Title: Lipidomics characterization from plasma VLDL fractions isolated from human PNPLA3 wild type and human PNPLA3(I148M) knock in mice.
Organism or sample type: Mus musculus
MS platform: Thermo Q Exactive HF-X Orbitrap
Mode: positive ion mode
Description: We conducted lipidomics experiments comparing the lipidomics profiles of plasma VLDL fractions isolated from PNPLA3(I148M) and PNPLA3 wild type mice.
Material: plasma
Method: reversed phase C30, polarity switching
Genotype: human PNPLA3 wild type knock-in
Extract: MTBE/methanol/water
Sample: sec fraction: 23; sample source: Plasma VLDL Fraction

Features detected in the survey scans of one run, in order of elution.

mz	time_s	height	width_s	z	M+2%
339.177	1332	1.3e5	9	-	-
923.840	1333	5.8e5	5	1	-
268.140	1333	1.8e5	11	-	-
221.101	1333	1.7e5	12	-	-
309.203	1333	1.6e5	11	-	-
801.495	1333	1.4e5	10	-	-
248.112	1333	1.2e5	7	-	-
963.858	1334	2.8e5	4	-	-
962.856	1334	2.8e5	4	-	-
437.193	1334	2.0e5	17	-	-
409.372	1334	1.3e5	9	-	-
255.145	1335	1.8e5	7	-	-
210.085	1335	1.6e5	17	-	-
415.303	1336	2.5e5	16	-	-
365.136	1336	2.3e5	15	-	-
343.224	1336	2.0e5	13	-	-
829.800	1336	1.9e5	4	-	-
329.194	1336	1.6e5	12	-	-
725.688	1337	2.0e5	20	-	-
872.771	1337	1.4e5	5	-	-
221.176	1337	1.3e5	9	-	-
970.881	1338	1.9e5	8	1	-
311.145	1338	1.7e5	14	-	-
457.277	1338	1.6e5	11	-	-
239.080	1338	2.7e5	57	-	-
469.393	1338	1.9e5	56	-	-
942.850	1338	1.8e5	3	-	-
886.823	1339	4.7e5	6	1	-
211.169	1339	1.8e5	9	-	-
944.864	1340	5.5e5	11	1	-
717.614	1340	3.4e5	24	-	-
361.034	1340	2.6e5	7	-	-
371.315	1340	2.3e5	5	-	-
222.171	1340	2.1e5	15	-	-
279.144	1340	1.8e5	65	-	-
477.478	1340	1.7e5	38	-	-
225.207	1340	1.6e5	12	-	-
224.791	1340	1.5e5	8	-	-
595.523	1340	1.5e5	5	-	-
251.125	1340	1.3e5	7	-	-
239.127	1341	5.1e5	9	-	-
215.180	1341	4.3e5	6	-	-
277.128	1341	4.0e5	71	-	-
393.320	1341	4.0e5	239	-	-
684.613	1341	3.5e5	18	-	-
649.594	1341	3.1e5	5	-	-
563.536	1341	3.0e5	11	-	-
294.155	1341	2.7e5	16	-	-
730.657	1341	2.4e5	26	-	-
360.181	1341	2.2e5	6	-	-
687.548	1341	2.2e5	5	-	-
364.305	1341	2.2e5	6	-	-
447.345	1341	1.9e5	23	-	-
450.337	1341	1.9e5	6	-	-
277.202	1341	1.7e5	11	-	-
329.245	1341	1.7e5	6	-	-
240.146	1341	1.7e5	8	-	-
288.130	1341	1.6e5	25	-	-
400.321	1341	1.6e5	8	-	-
619.596	1341	1.6e5	7	-	-
522.508	1341	1.5e5	8	-	-
252.109	1341	1.5e5	12	-	-
354.285	1341	1.5e5	11	-	-
701.729	1341	1.4e5	9	-	-
898.790	1341	1.3e5	11	-	-
737.656	1342	6.4e5	6	1	-
1017.938	1342	6.3e5	5	1	-
287.273	1342	5.7e5	5	-	-
247.242	1342	4.5e5	5	-	-
217.195	1342	4.4e5	5	-	-
259.242	1342	4.2e5	5	-	-
386.378	1342	3.9e5	7	-	-
261.242	1342	3.8e5	8	-	-
265.091	1342	3.7e5	239	-	-
723.512	1342	3.5e5	7	-	-
219.211	1342	3.4e5	5	-	-
505.510	1342	3.2e5	39	-	-
713.656	1342	3.2e5	21	-	-
938.855	1342	3.1e5	5	1	-
273.258	1342	3.1e5	5	-	-
233.226	1342	3.0e5	6	-	-
419.315	1342	3.0e5	7	-	-
420.332	1342	2.7e5	8	-	-
453.325	1342	2.3e5	55	-	-
283.187	1342	2.2e5	10	-	-
279.158	1342	2.1e5	12	-	-
475.394	1342	2.1e5	33	-	-
638.628	1342	2.1e5	21	-	-
310.310	1342	2.1e5	7	-	-
240.108	1342	2.0e5	37	-	-
446.342	1342	1.9e5	7	-	-
716.631	1342	1.9e5	8	-	-
440.385	1342	1.8e5	9	-	-
306.300	1342	1.8e5	4	-	-
211.097	1342	1.6e5	10	-	-
377.326	1343	6.3e5	428	-	-
498.400	1343	4.7e5	290	-	-
203.180	1343	3.9e5	4	-	-
290.234	1343	3.3e5	38	-	-
941.870	1343	2.5e5	4	-	-
217.120	1343	2.0e5	20	-	-
288.253	1343	2.0e5	17	-	-
549.482	1343	2.0e5	14	-	-
269.211	1343	1.7e5	11	-	-
353.325	1343	1.6e5	7	-	-
757.693	1343	1.6e5	17	-	-
600.469	1343	1.6e5	12	-	-
537.505	1343	1.5e5	6	-	-
211.144	1343	1.4e5	20	-	-
510.405	1344	3.8e5	18	-	-
272.970	1344	3.0e5	41	-	-
227.187	1344	1.8e5	7	-	-
294.939	1344	1.7e5	17	-	-
432.280	1344	1.6e5	14	-	-
268.102	1345	3.1e5	217	-	-
537.525	1345	2.1e5	8	-	-
946.874	1345	2.0e5	8	-	-
378.321	1345	1.8e5	7	-	-
310.112	1345	1.5e5	10	-	-
674.620	1345	1.5e5	8	-	-
1042.027	1346	1.7e5	7	-	-
325.260	1346	1.6e5	18	-	-
331.112	1346	4.5e5	251	-	-
875.755	1346	2.2e5	22	-	-
408.332	1346	2.2e5	60	-	-
725.688	1346	2.1e5	19	-	-
547.289	1346	1.9e5	8	-	-
268.140	1346	1.8e5	7	-	-
207.149	1346	1.6e5	26	-	-
872.773	1346	1.6e5	11	-	-
867.780	1347	4.8e5	5	1	-
746.660	1347	3.2e5	24	-	-
990.885	1347	2.7e5	6	1	-
565.557	1347	2.6e5	4	-	-
1003.903	1347	2.3e5	8	1	-
227.100	1348	3.8e5	21	-	-
937.819	1348	2.7e5	5	1	-
993.069	1348	1.3e5	5	-	-
399.308	1349	4.7e5	21	-	-
333.188	1349	4.4e5	244	-	-
281.122	1349	3.8e5	241	-	-
255.145	1349	2.0e5	22	-	-
343.224	1349	1.6e5	19	-	-
970.884	1349	1.5e5	5	-	-
381.341	1349	1.4e5	6	-	-
680.636	1350	6.7e5	7	-	-
356.285	1350	2.0e5	18	-	-
769.693	1350	1.8e5	8	-	-
275.147	1350	1.3e5	18	-	-
215.175	1351	2.0e5	22	-	-
1043.030	1351	1.7e5	16	-	-
245.136	1351	1.6e5	17	-	-
222.135	1351	1.5e5	20	-	-
956.866	1352	2.7e5	5	-	-
365.136	1352	2.4e5	19	-	-
413.266	1353	4.3e5	20	-	-
283.224	1353	3.3e5	22	-	-
966.878	1353	3.1e5	11	-	-
311.256	1353	2.2e5	19	-	-
517.257	1354	4.6e5	20	-	-
911.807	1354	3.5e5	7	1	-
977.887	1354	3.3e5	5	1	-
1070.059	1354	2.5e5	178	-	-
443.334	1354	2.5e5	22	-	-
210.085	1354	2.3e5	20	-	-
444.324	1354	2.1e5	19	-	-
263.082	1354	2.0e5	35	-	-
231.120	1354	1.9e5	13	-	-
320.256	1354	1.6e5	21	-	-
304.121	1354	1.6e5	13	-	-
328.254	1354	5.0e5	20	-	-
392.314	1354	4.3e5	22	-	-
337.105	1354	3.4e5	20	-	-
759.673	1354	2.9e5	140	-	-
265.127	1354	2.5e5	18	-	-
850.824	1354	2.2e5	4	-	-
270.142	1354	2.1e5	19	-	-
202.144	1354	1.9e5	22	-	-
739.704	1354	1.7e5	28	-	-
227.187	1354	1.6e5	9	-	-
257.136	1354	1.6e5	11	-	-
221.176	1354	1.6e5	20	-	-
275.123	1355	5.0e5	21	-	-
207.085	1355	3.3e5	21	-	-
272.155	1355	3.2e5	21	-	-
287.147	1355	2.1e5	19	-	-
365.192	1355	1.8e5	21	-	-
791.690	1355	1.4e5	4	-	-
329.245	1355	1.4e5	7	-	-
309.204	1355	1.3e5	16	-	-
215.079	1356	4.3e5	20	-	-
397.383	1356	3.5e5	5	-	-
694.651	1356	2.3e5	4	-	-
271.176	1356	1.9e5	26	-	-
343.246	1356	1.8e5	18	-	-
549.538	1356	1.7e5	24	-	-
686.440	1356	1.7e5	11	-	-
331.209	1356	1.6e5	17	-	-
248.112	1356	1.4e5	15	-	-
496.385	1356	1.4e5	8	-	-
